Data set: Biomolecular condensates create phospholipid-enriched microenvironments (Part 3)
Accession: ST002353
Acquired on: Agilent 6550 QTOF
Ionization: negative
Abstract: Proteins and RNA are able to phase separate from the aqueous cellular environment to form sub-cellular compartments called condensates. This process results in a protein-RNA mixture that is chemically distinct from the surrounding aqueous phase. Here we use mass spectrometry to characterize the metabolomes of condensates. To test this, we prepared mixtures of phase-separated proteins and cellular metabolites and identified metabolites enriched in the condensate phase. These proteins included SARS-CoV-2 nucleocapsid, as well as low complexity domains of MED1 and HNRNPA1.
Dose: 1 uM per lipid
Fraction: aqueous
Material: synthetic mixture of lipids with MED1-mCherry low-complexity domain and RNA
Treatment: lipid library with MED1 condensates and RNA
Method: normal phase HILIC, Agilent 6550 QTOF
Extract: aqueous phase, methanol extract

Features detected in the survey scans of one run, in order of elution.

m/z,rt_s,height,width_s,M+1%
234.158,1114,3.6e4,259,-
314.928,1114,3.1e4,122,31
368.963,1114,1.1e4,20,-
358.994,1114,5.7e3,7,-
251.093,1115,2.8e4,109,-
110.994,1115,1.6e4,103,-
199.134,1115,1.0e4,97,-
182.986,1115,8.4e3,8,-
405.186,1115,8.3e3,68,-
255.963,1115,6.5e3,17,-
313.931,1116,3.0e4,22,-
391.908,1116,9.5e3,15,-
181.087,1116,8.8e3,92,-
72.993,1116,7.9e3,22,-
249.972,1116,7.1e3,28,-
105.017,1116,6.3e3,11,-
209.004,1116,6.1e3,12,-
429.125,1116,5.2e3,10,-
83.011,1117,8.8e3,87,-
250.148,1117,7.3e3,9,-
182.964,1117,6.4e3,8,-
276.969,1118,3.8e4,22,-
286.912,1118,2.6e4,21,-
95.980,1118,1.7e4,104,-
118.023,1118,1.5e4,25,-
194.989,1118,1.5e4,101,-
129.019,1118,1.0e4,28,-
437.023,1118,7.9e3,19,-
430.835,1118,7.6e3,21,-
134.992,1118,7.4e3,18,-
373.062,1118,7.4e3,21,-
254.909,1118,6.0e3,11,-
235.953,1119,2.7e4,26,-
242.148,1119,2.4e4,115,-
144.993,1119,1.7e4,94,-
354.945,1119,1.6e4,22,-
367.212,1119,1.5e4,103,-
227.129,1119,1.2e4,99,-
308.998,1119,7.3e3,23,-
115.076,1119,7.0e3,29,-
225.023,1119,5.8e3,8,-
352.858,1119,5.7e3,18,-
272.994,1119,5.4e3,10,-
157.001,1120,2.5e4,125,-
234.922,1120,2.3e4,57,-
119.035,1120,2.1e4,115,-
42.999,1120,2.0e4,87,-
267.086,1120,1.4e4,100,-
142.996,1120,7.4e3,16,-
300.928,1120,5.1e3,11,-
246.994,1121,3.2e4,114,-
281.103,1121,2.1e4,112,-
130.945,1121,2.0e4,66,-
561.113,1121,1.7e4,21,36
288.909,1121,1.2e4,19,-
100.934,1121,1.1e4,96,-
118.993,1121,1.1e4,96,-
159.066,1121,9.6e3,32,-
143.108,1121,8.3e3,50,-
249.186,1121,6.9e3,16,-
347.066,1121,6.5e3,14,-
235.134,1121,5.4e3,4,-
497.151,1122,4.1e4,31,31
156.003,1122,3.5e4,463,-
359.046,1122,2.8e4,27,-
156.946,1122,8.9e3,43,-
209.934,1122,7.4e3,13,-
278.963,1122,7.3e3,12,-
372.866,1122,5.6e3,9,-
269.139,1123,2.3e4,112,-
73.029,1123,1.8e4,30,-
481.155,1123,1.5e4,23,-
199.170,1123,1.4e4,102,-
170.991,1123,9.1e3,11,-
545.116,1123,8.9e3,16,-
371.868,1123,7.2e3,16,-
324.919,1123,7.2e3,19,-
280.960,1123,6.5e3,10,-
151.077,1123,5.3e3,9,-
210.932,1124,3.1e4,23,-
237.113,1124,2.6e4,53,-
162.983,1124,1.8e4,103,-
195.066,1124,1.1e4,95,-
294.890,1124,1.0e4,30,-
130.994,1124,9.9e3,43,-
75.009,1124,8.3e3,20,-
308.192,1124,8.2e3,37,-
306.908,1124,8.2e3,22,-
379.252,1124,7.2e3,28,-
234.979,1124,6.5e3,23,-
127.076,1125,3.5e4,45,-
115.921,1125,2.5e4,118,-
253.144,1125,2.3e4,114,-
236.141,1125,2.1e4,112,-
129.056,1125,1.6e4,58,-
396.930,1125,1.5e4,99,-
155.948,1125,1.3e4,99,-
255.161,1125,1.3e4,100,-
272.884,1125,9.2e3,23,-
197.081,1125,8.7e3,91,-
214.968,1125,7.3e3,24,-
224.948,1125,6.8e3,14,-
234.005,1125,6.2e3,10,-
183.004,1125,5.2e3,10,-
370.868,1126,2.2e4,45,-
275.165,1126,2.1e4,116,-
168.989,1126,1.8e4,106,-
227.202,1126,1.6e4,107,-
143.072,1126,9.2e3,41,-
169.964,1126,7.6e3,7,-
269.103,1126,7.5e3,12,-
157.088,1126,6.8e3,22,-
350.065,1126,5.6e3,8,-
474.849,1126,5.4e3,12,-
241.217,1127,1.4e4,103,-
277.146,1127,1.0e4,25,-
351.221,1127,1.0e4,29,-
281.070,1127,9.8e3,18,-
199.009,1127,7.7e3,15,-
279.159,1127,7.2e3,20,-
360.046,1127,7.0e3,16,-
297.279,1127,6.7e3,37,-
154.062,1127,5.8e3,17,-
199.098,1128,1.4e4,101,-
293.891,1128,1.2e4,34,-
339.182,1128,1.1e4,99,-
311.902,1128,1.1e4,29,-
312.900,1128,1.0e4,27,-
278.184,1128,9.2e3,47,-
213.186,1128,9.1e3,91,-
120.960,1128,7.9e3,36,-
302.930,1128,7.7e3,21,-
274.934,1128,7.2e3,11,-
508.055,1128,6.7e3,6,-
493.077,1128,6.5e3,8,-
255.123,1128,6.4e3,19,-
172.070,1129,2.8e4,36,-
244.984,1129,2.3e4,115,-
137.992,1129,1.7e4,105,-
257.139,1129,1.3e4,29,-
980.016,1129,1.2e4,98,-
247.170,1129,1.2e4,101,-
197.155,1129,1.1e4,96,-
283.154,1129,8.7e3,94,-
132.032,1129,8.3e3,10,-
297.170,1129,7.9e3,51,-
283.118,1129,7.3e3,19,-
153.056,1130,1.8e4,38,-
227.092,1130,1.6e4,24,-
109.997,1130,1.5e4,100,-
170.083,1130,1.5e4,20,-
272.088,1130,1.2e4,16,-
343.003,1130,8.3e3,7,-
139.996,1130,7.9e3,21,-
61.018,1131,2.0e4,115,-
167.020,1131,1.4e4,64,-
34.968,1131,8.4e3,15,-
215.005,1131,8.3e3,94,-
403.178,1131,7.8e3,15,-
294.179,1132,3.9e4,90,-
90.986,1132,1.7e4,106,-
468.014,1132,1.4e4,17,-
231.175,1132,1.3e4,29,-
327.181,1132,9.1e3,24,-
455.002,1132,8.9e3,14,-
340.000,1133,3.5e4,51,-
265.144,1133,1.5e4,104,-
419.174,1134,2.1e4,34,-
247.940,1134,1.3e4,42,-
136.992,1135,2.2e4,120,-
453.998,1136,3.2e4,45,-
156.029,1136,1.8e4,44,-
320.118,1137,3.3e4,40,-
325.168,1137,1.9e4,34,-
260.957,1137,1.5e4,103,-
226.990,1137,1.4e4,104,-
406.161,1137,1.4e4,18,-
307.191,1138,3.2e4,144,-
311.176,1138,1.8e4,28,-
121.031,1138,1.7e4,111,-
345.999,1140,2.1e4,24,-
324.190,1141,1.6e4,109,-
215.068,1143,2.3e4,31,-
261.073,1150,2.8e4,46,-
145.540,1153,4.2e4,141,-
308.107,1156,2.4e4,33,-
233.925,1171,2.6e4,77,-
289.450,1176,2.3e4,6,-
288.950,1183,3.3e4,188,-
286.953,1198,2.5e4,25,-
234.922,1201,2.5e4,7,-
369.060,1212,4.1e4,140,-
453.998,1222,2.4e4,21,-
473.034,1226,3.3e4,152,-
251.129,1244,2.5e4,44,-
273.937,1246,2.3e4,9,-
491.045,1248,2.9e4,84,-
289.422,1254,2.6e4,7,-
356.007,1260,2.8e4,94,-
307.191,1269,2.6e4,8,-
